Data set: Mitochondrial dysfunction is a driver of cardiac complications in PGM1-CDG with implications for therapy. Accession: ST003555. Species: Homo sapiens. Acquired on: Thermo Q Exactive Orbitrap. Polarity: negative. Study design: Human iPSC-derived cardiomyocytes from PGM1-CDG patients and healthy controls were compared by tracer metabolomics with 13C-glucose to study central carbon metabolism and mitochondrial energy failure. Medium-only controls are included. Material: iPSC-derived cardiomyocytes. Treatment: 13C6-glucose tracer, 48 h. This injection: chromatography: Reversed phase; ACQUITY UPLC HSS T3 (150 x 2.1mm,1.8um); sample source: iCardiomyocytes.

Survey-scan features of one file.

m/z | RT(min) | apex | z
99.007 | 13.57 | 7.2e5 | -
258.207 | 13.57 | 5.7e5 | -
119.035 | 13.58 | 4.9e6 | -
212.911 | 13.58 | 9.0e5 | -
115.004 | 13.59 | 2.0e6 | -
210.029 | 13.59 | 8.1e5 | -
130.944 | 13.60 | 1.0e7 | -
191.093 | 13.61 | 4.5e5 | -
236.023 | 13.62 | 7.8e5 | -
115.040 | 13.63 | 1.5e7 | -
130.944 | 13.64 | 9.5e6 | -
190.054 | 13.64 | 1.5e6 | 1
113.022 | 13.64 | 1.4e6 | -
212.075 | 13.65 | 1.5e7 | -
115.004 | 13.65 | 4.1e6 | -
274.166 | 13.66 | 7.1e5 | -
228.197 | 13.68 | 5.2e5 | -
115.004 | 13.70 | 9.2e6 | -
145.087 | 13.70 | 2.7e6 | -
119.035 | 13.72 | 4.5e6 | -
116.929 | 13.74 | 1.5e7 | -
134.018 | 13.74 | 1.1e7 | -
131.035 | 13.74 | 5.9e6 | 1
129.020 | 13.75 | 6.8e6 | -
133.012 | 13.75 | 1.8e6 | -
119.035 | 13.78 | 4.6e6 | -
161.046 | 13.78 | 2.9e6 | -
134.018 | 13.79 | 1.2e7 | -
155.002 | 13.80 | 5.1e6 | -
236.999 | 13.80 | 6.5e5 | -
212.075 | 13.81 | 1.5e7 | -
229.033 | 13.81 | 5.5e5 | -
129.020 | 13.82 | 8.3e6 | -
174.041 | 13.82 | 6.9e6 | -
215.017 | 13.82 | 2.6e6 | -
143.072 | 13.82 | 1.9e6 | -
71.014 | 13.83 | 9.9e5 | -
116.007 | 13.83 | 8.8e5 | -
289.017 | 13.83 | 4.9e5 | -
89.025 | 13.85 | 3.1e6 | -
161.046 | 13.86 | 5.2e6 | 1
587.031 | 13.86 | 1.7e6 | 1
271.043 | 13.86 | 5.2e5 | -
613.141 | 13.87 | 6.9e5 | -
179.035 | 13.87 | 4.9e5 | -
129.020 | 13.90 | 9.1e6 | 1
232.939 | 13.90 | 3.1e6 | -
163.025 | 13.92 | 9.1e5 | -
174.037 | 13.92 | 8.7e5 | -
174.034 | 13.93 | 4.7e5 | -
129.020 | 13.94 | 9.7e6 | -
133.017 | 13.94 | 2.0e6 | -
119.035 | 13.95 | 4.8e6 | -
115.004 | 13.96 | 1.5e7 | -
130.051 | 13.97 | 1.3e7 | -
273.966 | 13.97 | 5.6e6 | -
156.030 | 13.97 | 1.3e6 | -
71.014 | 13.97 | 8.5e5 | -
115.004 | 13.99 | 1.3e7 | -
174.037 | 14.00 | 3.3e6 | -
567.054 | 14.02 | 8.1e5 | -
604.071 | 14.02 | 5.4e5 | -
119.035 | 14.03 | 4.9e6 | -
88.041 | 14.03 | 2.2e6 | -
246.955 | 14.03 | 8.0e5 | -
202.109 | 14.04 | 5.1e6 | -
114.020 | 14.04 | 3.7e6 | 1
256.044 | 14.04 | 3.6e6 | -
112.041 | 14.04 | 1.9e6 | -
156.030 | 14.04 | 1.9e6 | 1
175.038 | 14.04 | 1.9e6 | -
87.045 | 14.05 | 1.6e6 | -
196.023 | 14.05 | 1.3e6 | 1
145.014 | 14.06 | 9.1e6 | -
273.966 | 14.06 | 8.8e6 | 1
371.070 | 14.06 | 8.1e5 | 1
132.030 | 14.06 | 6.4e5 | -
278.026 | 14.06 | 5.0e5 | -
566.052 | 14.07 | 3.4e6 | -
88.041 | 14.07 | 2.1e6 | -
188.057 | 14.08 | 1.0e7 | -
349.088 | 14.08 | 5.2e5 | -
271.971 | 14.08 | 4.6e5 | -
145.014 | 14.09 | 1.5e7 | -
114.020 | 14.09 | 3.2e6 | -
274.969 | 14.09 | 5.3e5 | -
141.017 | 14.10 | 1.5e7 | -
312.070 | 14.10 | 6.4e5 | -
628.057 | 14.12 | 1.2e6 | 1
116.929 | 14.13 | 1.2e7 | -
188.057 | 14.14 | 1.6e7 | -
212.075 | 14.14 | 1.5e7 | -
231.062 | 14.14 | 5.3e5 | -
174.046 | 14.15 | 8.6e5 | -
101.025 | 14.17 | 1.3e7 | -
189.060 | 14.17 | 1.3e6 | -
115.042 | 14.18 | 5.8e5 | -
117.044 | 14.18 | 5.3e5 | -
141.017 | 14.19 | 1.5e7 | -
342.043 | 14.20 | 4.6e5 | -
176.039 | 14.23 | 6.4e5 | -
197.043 | 14.24 | 3.1e6 | 1
174.038 | 14.24 | 1.2e6 | -
149.009 | 14.25 | 1.4e6 | -
188.057 | 14.26 | 1.1e7 | -
145.011 | 14.26 | 5.1e5 | -
212.075 | 14.27 | 1.6e7 | -
116.929 | 14.27 | 1.3e7 | -
254.103 | 14.28 | 7.6e5 | 1
166.996 | 14.31 | 6.3e6 | -
283.043 | 14.31 | 7.5e5 | -
118.999 | 14.32 | 1.5e6 | -
244.939 | 14.33 | 5.0e6 | -
200.950 | 14.33 | 1.8e6 | -
245.940 | 14.33 | 5.5e5 | -
146.018 | 14.33 | 5.7e6 | -
115.004 | 14.34 | 3.8e6 | -
227.017 | 14.35 | 1.0e6 | -
166.996 | 14.36 | 7.3e6 | 1
313.017 | 14.36 | 1.3e6 | 1
248.999 | 14.36 | 7.2e5 | -
218.067 | 14.37 | 2.2e6 | 1
117.019 | 14.37 | 1.7e6 | -
355.947 | 14.37 | 5.2e5 | -
115.042 | 14.39 | 7.9e5 | -
101.026 | 14.39 | 4.4e5 | -
145.018 | 14.40 | 6.9e5 | -
174.041 | 14.41 | 7.5e6 | -
172.958 | 14.42 | 1.6e6 | -
130.944 | 14.43 | 9.5e6 | -
155.002 | 14.43 | 5.1e6 | -
588.076 | 14.45 | 5.2e5 | -
136.077 | 14.46 | 5.9e5 | -
145.017 | 14.46 | 5.7e5 | -
96.960 | 14.48 | 1.0e7 | -
125.061 | 14.48 | 5.0e5 | -
130.087 | 14.48 | 4.7e5 | -
189.077 | 14.49 | 5.7e5 | -
264.963 | 14.50 | 6.5e5 | -
168.981 | 14.51 | 1.6e6 | -
243.051 | 14.51 | 7.6e5 | 1
260.150 | 14.51 | 5.9e5 | -
116.929 | 14.52 | 1.6e7 | -
115.004 | 14.54 | 7.4e6 | -
197.007 | 14.54 | 5.7e5 | -
159.030 | 14.55 | 2.3e6 | 1
341.018 | 14.56 | 7.3e5 | -
173.009 | 14.58 | 1.2e6 | -
194.013 | 14.60 | 5.7e5 | -
145.051 | 14.64 | 2.3e6 | 1
131.072 | 14.64 | 1.4e6 | -
171.067 | 14.68 | 1.2e6 | 1
201.077 | 14.68 | 6.3e5 | -
332.190 | 14.72 | 5.1e5 | -
196.885 | 14.73 | 2.8e6 | -
178.963 | 14.73 | 1.0e6 | -
175.025 | 14.73 | 5.1e5 | -
259.839 | 14.74 | 2.6e6 | -
174.938 | 14.74 | 6.4e5 | -
194.928 | 14.75 | 1.6e7 | -
196.923 | 14.75 | 1.4e6 | -
300.075 | 14.75 | 4.5e5 | -
216.909 | 14.76 | 3.7e6 | -
147.020 | 14.76 | 7.0e5 | -
97.960 | 14.76 | 6.5e5 | -
314.876 | 14.76 | 5.1e5 | -
116.929 | 14.77 | 1.4e7 | -
336.858 | 14.77 | 4.5e5 | -
88.988 | 14.82 | 7.6e6 | -
141.056 | 14.82 | 1.6e6 | -
118.942 | 14.82 | 6.9e5 | -
200.945 | 14.82 | 5.4e5 | -
116.929 | 14.83 | 1.5e7 | -
147.020 | 14.84 | 6.0e5 | -
184.986 | 14.85 | 5.2e6 | 1
282.953 | 14.86 | 1.7e6 | -
153.056 | 14.87 | 4.3e6 | -
205.035 | 14.87 | 3.5e6 | 1
188.913 | 14.87 | 4.8e5 | -
284.911 | 14.88 | 6.4e5 | -
200.859 | 14.88 | 6.4e5 | -
187.061 | 14.88 | 5.2e5 | -
266.958 | 14.88 | 4.6e5 | -
109.066 | 14.90 | 6.0e5 | -
159.066 | 14.91 | 1.1e6 | -
284.111 | 14.91 | 6.5e5 | -
214.181 | 14.92 | 5.2e6 | 1
168.991 | 14.92 | 1.9e6 | -
147.020 | 14.92 | 7.5e5 | -
268.916 | 14.92 | 4.9e5 | -
113.061 | 14.93 | 1.3e6 | -
116.929 | 14.94 | 1.6e7 | -
127.077 | 14.94 | 4.6e6 | 1
156.067 | 14.94 | 1.2e6 | -
302.033 | 14.94 | 5.0e5 | -
130.944 | 14.99 | 9.9e6 | -
226.145 | 15.00 | 1.7e6 | 1
402.995 | 15.00 | 1.3e6 | -
133.014 | 15.01 | 1.3e7 | -
147.030 | 15.01 | 3.5e6 | -
